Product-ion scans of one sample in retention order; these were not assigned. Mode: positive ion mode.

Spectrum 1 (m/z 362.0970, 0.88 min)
98.977 34
105.031 46
109.033 37
143.015 35
182.032 100
190.974 41
191.041 71
237.028 31
261.029 36
261.060 35
263.057 47
279.041 61
297.045 33
305.097 36

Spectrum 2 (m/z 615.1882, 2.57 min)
301.076 17
337.104 100
338.107 17

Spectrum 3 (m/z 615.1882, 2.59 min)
301.074 15
337.104 100
338.107 18
339.110 4

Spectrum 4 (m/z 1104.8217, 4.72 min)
183.150 31
211.145 48
226.120 100
245.127 31
268.165 45
318.147 27
340.162 43
410.240 28
473.239 39
566.327 29
578.302 26
1072.058 41
1072.555 34
1073.063 25

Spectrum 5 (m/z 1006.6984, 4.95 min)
169.133 20
183.148 53
198.125 31
211.143 47
226.119 100
323.168 25
327.166 21
339.204 19
354.174 18
436.253 21
453.249 19
578.295 18
598.307 20
624.372 20

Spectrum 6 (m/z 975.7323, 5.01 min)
115.087 15
169.135 17
183.149 49
198.124 20
211.144 57
226.119 100
227.123 15
245.127 17
268.164 16
323.170 38
354.177 17
410.237 19
436.253 21
453.248 22

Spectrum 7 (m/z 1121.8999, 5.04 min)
169.097 20
169.133 23
183.150 27
198.124 24
211.146 34
217.134 21
226.119 100
227.121 26
305.153 20
340.160 23
436.257 39
511.285 28
566.324 19
624.367 21

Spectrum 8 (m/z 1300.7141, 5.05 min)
183.152 38
211.145 51
226.119 100
227.123 23
245.127 26
323.167 28
327.163 21
367.234 30
408.260 31
436.256 43
453.244 46
473.239 27
511.286 32
862.477 23

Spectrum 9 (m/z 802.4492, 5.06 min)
110.072 19
183.147 48
197.128 23
211.142 54
217.133 32
226.117 100
323.171 23
354.177 17
436.250 18
444.237 26
453.243 21
507.223 25
511.286 17
640.379 22

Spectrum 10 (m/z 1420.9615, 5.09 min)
183.149 34
211.143 26
226.122 78
309.156 21
323.170 24
327.166 22
436.255 100
453.245 19
511.290 27
598.315 23
624.361 26
1016.064 21
1059.612 16
1190.163 19

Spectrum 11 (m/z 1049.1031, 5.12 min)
169.134 19
183.150 38
198.127 22
203.121 21
211.143 41
226.119 100
309.159 19
323.172 27
327.165 22
354.181 19
436.253 30
453.245 19
511.292 19
624.370 31

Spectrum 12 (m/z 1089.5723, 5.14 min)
169.133 17
183.148 44
211.145 38
226.117 100
268.129 19
286.138 20
323.174 21
339.202 20
354.177 19
381.212 19
399.221 18
436.251 23
624.373 19
1060.600 20

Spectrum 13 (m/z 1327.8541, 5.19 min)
183.149 33
211.146 52
226.118 100
268.132 49
286.138 37
371.227 38
381.213 53
399.224 54
436.254 68
470.242 25
511.283 26
598.299 35
624.369 45
1059.619 25

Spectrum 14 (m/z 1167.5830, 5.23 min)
110.070 24
183.148 75
211.151 34
226.119 100
226.152 33
323.166 46
354.177 31
436.252 80
448.227 21
453.238 21
511.284 34
598.292 28
624.368 25
1059.615 40

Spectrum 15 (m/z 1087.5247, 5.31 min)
183.150 55
198.123 30
205.121 24
211.144 43
226.119 100
245.129 23
268.128 36
286.139 33
327.166 23
410.237 20
436.252 31
453.245 20
624.375 22
862.476 21

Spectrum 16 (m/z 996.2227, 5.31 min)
183.150 55
197.127 36
211.144 40
226.119 100
268.131 22
280.168 20
286.136 35
323.170 41
327.169 30
339.200 21
354.176 21
381.216 19
436.257 27
453.249 21

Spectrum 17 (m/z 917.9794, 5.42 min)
183.149 29
184.151 17
211.144 46
217.131 18
226.117 100
295.182 18
354.177 28
388.170 18
444.243 19
511.280 15
598.301 15
624.379 16
640.364 21
697.370 20

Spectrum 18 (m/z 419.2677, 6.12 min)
211.101 10
229.113 20
230.116 4
247.122 69
248.127 7
265.132 100
266.136 13
283.144 15

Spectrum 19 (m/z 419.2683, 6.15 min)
159.115 4
211.103 6
229.088 4
229.112 11
247.123 32
247.183 4
247.311 5
248.129 5
252.998 4
263.120 4
265.133 100
266.139 8
283.143 16
401.250 4

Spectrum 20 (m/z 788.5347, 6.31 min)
97.064 4
97.111 4
122.064 5
163.146 5
184.073 100
185.076 14
346.388 5
450.336 4
601.510 4
603.532 30
604.543 18
605.543 11
606.549 4
661.454 5

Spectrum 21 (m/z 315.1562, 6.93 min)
105.037 6
110.979 5
112.988 5
149.060 25
174.992 7
197.018 5
239.143 6
257.146 9
271.099 8
275.153 100
276.153 8
291.123 7
293.164 60
311.179 7

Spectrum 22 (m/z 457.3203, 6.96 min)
239.131 14
257.143 24
275.154 100
276.156 14
277.184 6
293.164 48
294.169 4
311.177 5

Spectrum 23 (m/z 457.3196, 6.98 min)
239.134 10
257.142 24
275.153 100
276.157 9
277.189 5
293.165 34
294.167 4
311.174 7

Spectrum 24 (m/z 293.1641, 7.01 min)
117.961 4
137.960 3
146.974 4
192.020 3
192.987 3
230.063 4
239.133 16
240.136 6
257.144 42
258.143 9
275.155 100
276.166 14
293.163 50

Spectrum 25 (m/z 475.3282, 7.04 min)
161.007 3
239.132 9
257.144 29
273.035 4
275.154 100
276.156 17
293.164 56
294.166 5
302.026 4
320.983 5
323.900 4
337.267 4
351.096 4
431.251 4

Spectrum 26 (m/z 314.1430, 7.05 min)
91.056 9
149.060 56
158.997 8
170.995 8
205.068 17
239.133 36
251.068 9
253.056 9
257.142 47
270.107 13
275.154 100
276.155 20
293.166 54
309.138 9

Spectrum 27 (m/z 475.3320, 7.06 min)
239.138 8
257.142 23
275.152 100
276.160 12
277.156 4
279.146 5
293.164 46
294.167 15
295.168 5
312.178 4
349.234 4
358.099 4
389.413 5
457.315 5

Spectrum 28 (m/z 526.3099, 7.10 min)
98.984 11
109.124 9
124.939 10
155.010 11
184.074 25
235.002 10
308.290 8
341.305 100
342.305 9
354.302 7
355.300 8
457.512 8
461.537 7
465.243 38

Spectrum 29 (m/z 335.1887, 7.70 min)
130.995 12
140.986 27
157.018 15
165.006 11
170.994 17
174.992 26
185.012 11
186.999 12
189.004 34
191.005 13
201.006 12
317.179 100
318.183 21
335.189 89

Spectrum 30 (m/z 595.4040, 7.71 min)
317.179 88
318.184 10
319.184 3
335.190 100
336.194 20

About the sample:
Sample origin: Homo sapiens
Mass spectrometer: maXis
Study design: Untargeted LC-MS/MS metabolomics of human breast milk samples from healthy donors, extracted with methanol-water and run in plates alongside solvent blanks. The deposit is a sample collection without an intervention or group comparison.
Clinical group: healthy
Material: breast milk
Method: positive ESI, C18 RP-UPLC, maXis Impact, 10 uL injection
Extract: methanol-water (4:1)
Keywords: breast milk, GNPS, SEED CMI
Repository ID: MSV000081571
